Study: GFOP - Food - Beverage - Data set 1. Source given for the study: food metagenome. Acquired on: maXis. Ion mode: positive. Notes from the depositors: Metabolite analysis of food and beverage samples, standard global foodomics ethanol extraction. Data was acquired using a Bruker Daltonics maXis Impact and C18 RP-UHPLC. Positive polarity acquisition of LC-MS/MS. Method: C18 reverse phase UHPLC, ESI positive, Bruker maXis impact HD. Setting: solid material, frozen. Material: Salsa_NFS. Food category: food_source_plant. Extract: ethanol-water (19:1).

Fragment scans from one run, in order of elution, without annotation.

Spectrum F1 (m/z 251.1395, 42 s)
Peak m/z	abundance
84.080	4
110.070	8
117.034	10
135.044	32
136.043	5
145.028	21
148.112	4
163.038	100
164.042	9
221.132	3
251.139	5

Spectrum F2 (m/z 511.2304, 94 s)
Peak m/z	abundance
120.081	21
127.035	4
130.046	4
144.081	100
145.082	14
166.085	36
217.096	77
218.097	12
232.099	8
278.102	9
295.128	31
296.131	4
317.117	5

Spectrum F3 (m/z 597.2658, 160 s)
Peak m/z	abundance
130.067	4
158.097	38
159.102	4
188.070	11
214.086	32
215.089	7
231.113	100
232.114	11

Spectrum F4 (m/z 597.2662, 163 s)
Peak m/z	abundance
130.067	4
144.080	3
158.096	51
159.100	5
168.082	4
188.070	12
214.086	39
215.090	7
231.113	100
232.115	24

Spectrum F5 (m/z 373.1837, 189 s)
Peak m/z	abundance
86.096	6
102.057	5
110.071	7
112.086	4
120.079	6
129.105	11
136.076	8
157.132	6
177.055	8
190.054	4
232.110	4
275.141	4
371.162	6
373.183	100

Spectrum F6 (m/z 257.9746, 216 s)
Peak m/z	abundance
74.009	5
74.024	5
88.040	33
89.047	36
102.967	7
103.974	21
104.983	7
106.986	42
120.012	12
136.955	14
149.965	11
151.985	5
152.990	100
154.986	11

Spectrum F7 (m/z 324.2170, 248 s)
Peak m/z	abundance
93.071	20
124.113	100
125.114	12
140.102	10
203.138	6
208.110	6
261.165	5
279.182	6
280.089	7
322.204	18
324.217	80

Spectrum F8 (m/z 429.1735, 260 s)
Peak m/z	abundance
103.055	4
121.065	24
131.049	100
132.054	4
268.132	42
269.135	6
429.172	20

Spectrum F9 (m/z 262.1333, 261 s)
Peak m/z	abundance
181.076	9
206.085	4
208.102	10
209.104	5
220.086	5
221.092	6
233.093	5
245.110	15
246.110	6
262.133	100

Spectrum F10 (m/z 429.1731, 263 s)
Peak m/z	abundance
110.073	4
120.081	6
129.103	4
147.043	32
155.074	6
157.097	4
169.135	4
257.101	28
258.104	6
261.130	4
268.134	25
283.113	18
377.100	4
429.173	100

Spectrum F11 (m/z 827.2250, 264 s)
Peak m/z	abundance
85.029	5
103.040	5
127.038	25
129.103	7
136.074	10
145.048	18
155.080	5
187.062	8
271.083	9
289.096	5
377.086	100
378.090	18
379.093	6
825.465	5

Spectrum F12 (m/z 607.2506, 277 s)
Peak m/z	abundance
86.097	7
110.072	4
120.082	8
129.103	10
136.073	4
173.124	4
211.146	3
243.061	14
315.120	100
316.122	15
357.094	16
358.099	6
604.344	4
605.255	4

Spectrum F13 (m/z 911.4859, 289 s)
Peak m/z	abundance
86.097	4
225.123	7
243.133	6
328.221	1
356.219	3
725.367	1
733.381	2
733.879	2
844.474	1
853.477	1
853.974	1
901.987	1
902.483	1
911.486	100

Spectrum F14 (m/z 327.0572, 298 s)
Peak m/z	abundance
99.026	11
104.108	8
104.983	100
113.042	27
114.048	17
115.056	9
118.998	22
125.000	9
145.014	24
146.022	9
147.030	39
163.022	11
179.000	10
184.073	35

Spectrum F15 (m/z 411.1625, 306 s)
Peak m/z	abundance
145.104	2
203.023	2
207.064	45
208.070	4
411.163	100

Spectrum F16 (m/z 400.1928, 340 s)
Peak m/z	abundance
185.014	6
203.022	12
327.089	11
330.072	6
342.110	6
345.095	12
355.083	17
357.096	7
369.098	17
370.102	12
373.091	100
374.094	11
387.108	26
388.114	10

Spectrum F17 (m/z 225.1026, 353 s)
Peak m/z	abundance
149.025	4
155.032	5
156.043	6
168.068	7
169.075	44
170.059	3
170.078	5
183.062	5
205.075	4
206.042	4
206.084	95
207.091	100
208.097	15
225.103	81

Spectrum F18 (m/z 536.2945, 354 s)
Peak m/z	abundance
104.106	28
125.001	4
184.073	100
185.077	5
258.112	4
516.306	4
517.314	3
534.319	30

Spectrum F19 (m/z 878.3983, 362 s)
Peak m/z	abundance
308.126	100
309.129	18
326.136	13

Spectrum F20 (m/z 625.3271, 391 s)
Peak m/z	abundance
112.076	10
169.065	5
199.075	5
227.070	49
228.073	7
312.159	100
313.163	20
622.029	15
623.032	4

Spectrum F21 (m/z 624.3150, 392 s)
Peak m/z	abundance
112.076	11
169.065	5
197.059	3
199.075	6
227.070	51
228.073	7
312.159	100
313.163	20
540.006	4
622.029	43

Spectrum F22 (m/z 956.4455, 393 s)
Peak m/z	abundance
334.141	100
335.145	24
336.154	7
352.152	12

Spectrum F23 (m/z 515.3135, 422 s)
Peak m/z	abundance
104.107	36
124.999	4
146.981	20
175.149	4
184.073	28
217.158	4
309.138	4
313.273	22
391.179	6
459.248	100
460.252	15
478.330	4
485.776	4
513.316	4

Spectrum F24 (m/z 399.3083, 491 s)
Peak m/z	abundance
175.015	28
175.113	2
193.028	4
231.078	20
232.085	2
287.142	3
399.308	100

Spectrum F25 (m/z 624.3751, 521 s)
Peak m/z	abundance
477.988	3
540.006	10
558.016	3
622.028	100

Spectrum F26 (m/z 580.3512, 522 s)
Peak m/z	abundance
109.102	4
133.084	5
309.280	42
310.283	14
580.351	100

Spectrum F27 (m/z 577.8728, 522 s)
Peak m/z	abundance
309.277	100
310.197	13
310.285	56

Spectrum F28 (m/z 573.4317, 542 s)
Peak m/z	abundance
570.407	4
573.433	100

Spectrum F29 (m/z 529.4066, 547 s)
Peak m/z	abundance
529.325	5
529.407	100

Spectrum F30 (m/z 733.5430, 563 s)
Peak m/z	abundance
95.086	2
121.101	2
184.072	44
247.238	2
294.314	2
307.299	3
308.305	2
339.292	24
340.291	7
367.318	2
392.291	4
589.561	2
590.566	3
733.544	100

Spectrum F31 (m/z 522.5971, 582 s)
Peak m/z	abundance
184.074	13
520.582	5
522.598	100

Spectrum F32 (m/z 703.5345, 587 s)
Peak m/z	abundance
184.075	5
337.269	2
364.264	2
603.540	7
605.549	6
703.534	100

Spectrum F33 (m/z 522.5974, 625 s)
Peak m/z	abundance
184.075	7
522.596	100

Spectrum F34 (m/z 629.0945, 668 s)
Peak m/z	abundance
389.252	6
447.301	7
505.339	6
563.386	9
621.415	5
629.096	100

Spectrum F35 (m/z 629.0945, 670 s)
Peak m/z	abundance
409.261	3
438.290	4
447.295	10
467.307	3
505.335	4
525.350	5
621.424	3
629.094	100

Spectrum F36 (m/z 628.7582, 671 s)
Peak m/z	abundance
380.245	5
389.254	7
409.270	4
438.801	5
447.284	5
467.811	4
563.381	5
628.762	100

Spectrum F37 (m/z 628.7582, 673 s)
Peak m/z	abundance
177.120	4
409.277	4
438.789	4
563.373	4
628.758	100

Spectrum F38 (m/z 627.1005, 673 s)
Peak m/z	abundance
389.253	6
413.992	6
438.296	6
447.291	9
467.310	7
480.000	6
510.331	6
542.005	7
621.422	7
623.032	13
624.030	100
624.378	7
625.034	15

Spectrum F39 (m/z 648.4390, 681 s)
Peak m/z	abundance
264.266	4
380.238	3
389.250	3
409.264	3
438.281	4
648.439	100

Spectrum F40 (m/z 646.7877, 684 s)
Peak m/z	abundance
264.268	100
265.267	64
282.282	60
438.284	49
447.292	80
505.329	64
533.325	57
621.416	54
643.418	58

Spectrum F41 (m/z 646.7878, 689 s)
Peak m/z	abundance
264.270	100
283.279	59
438.285	56
505.339	68

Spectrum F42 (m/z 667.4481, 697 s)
Peak m/z	abundance
351.227	4
447.300	6
467.827	7
481.321	5
533.340	4
652.448	4
667.451	100

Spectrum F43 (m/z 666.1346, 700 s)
Peak m/z	abundance
136.062	59
186.128	61
313.198	49
371.243	62
389.242	69
394.236	59
409.258	53
438.291	100
447.291	93
505.322	61
649.417	65
651.431	89

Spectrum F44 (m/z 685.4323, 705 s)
Peak m/z	abundance
683.439	3
685.434	100

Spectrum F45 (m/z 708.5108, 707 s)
Peak m/z	abundance
439.199	9
495.266	51
496.267	21
551.330	88
552.330	30
553.340	8
607.390	100
608.394	47
609.392	10
663.453	86
664.455	55
665.458	9

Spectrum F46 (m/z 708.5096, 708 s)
Peak m/z	abundance
439.197	5
440.205	4
495.266	76
496.270	26
551.327	100
552.330	39
553.334	13
607.391	90
608.393	30
609.401	7
663.451	64
664.455	41
665.462	5
706.465	6

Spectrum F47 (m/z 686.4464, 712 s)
Peak m/z	abundance
394.240	4
417.241	3
423.268	5
475.292	4
481.304	4
510.328	10
533.331	4
591.358	3
592.378	3
597.397	4
649.412	5
671.119	3
683.443	3
686.450	100

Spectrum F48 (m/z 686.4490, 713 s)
Peak m/z	abundance
87.044	4
313.192	5
394.244	7
423.262	6
475.284	4
533.323	5
670.774	5
683.440	6
686.448	100

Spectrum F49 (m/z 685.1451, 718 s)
Peak m/z	abundance
117.092	50
351.225	61
380.244	50
409.265	100
438.291	50
447.291	53
467.307	94
496.334	53
621.417	69
671.108	58
680.448	61
683.445	67

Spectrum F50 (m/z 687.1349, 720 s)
Peak m/z	abundance
117.089	3
186.125	3
313.206	3
409.272	3
409.773	4
438.311	3
447.290	3
467.314	5
670.786	3
679.463	4
685.433	35
687.133	100

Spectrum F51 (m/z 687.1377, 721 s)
Peak m/z	abundance
157.102	4
380.246	5
438.792	3
467.311	3
496.333	4
685.434	48
687.135	100

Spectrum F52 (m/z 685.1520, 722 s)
Peak m/z	abundance
409.269	68
447.297	68
467.313	100
525.349	65
563.371	71
683.438	88

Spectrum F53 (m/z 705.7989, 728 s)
Peak m/z	abundance
394.242	8
423.256	4
452.283	6
475.286	4
510.320	5
533.333	4
539.358	4
568.365	5
670.776	5
690.121	6
690.451	8
705.799	100

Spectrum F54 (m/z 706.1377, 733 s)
Peak m/z	abundance
438.788	7
704.514	7
706.142	100

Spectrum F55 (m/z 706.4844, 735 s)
Peak m/z	abundance
438.288	5
467.307	7
704.504	5
706.480	100

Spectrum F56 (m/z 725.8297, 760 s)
Peak m/z	abundance
380.244	5
389.243	5
438.281	5
685.430	19
686.447	7
725.828	100

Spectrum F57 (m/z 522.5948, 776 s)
Peak m/z	abundance
270.318	4
522.597	100

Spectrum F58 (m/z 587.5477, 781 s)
Peak m/z	abundance
587.549	100
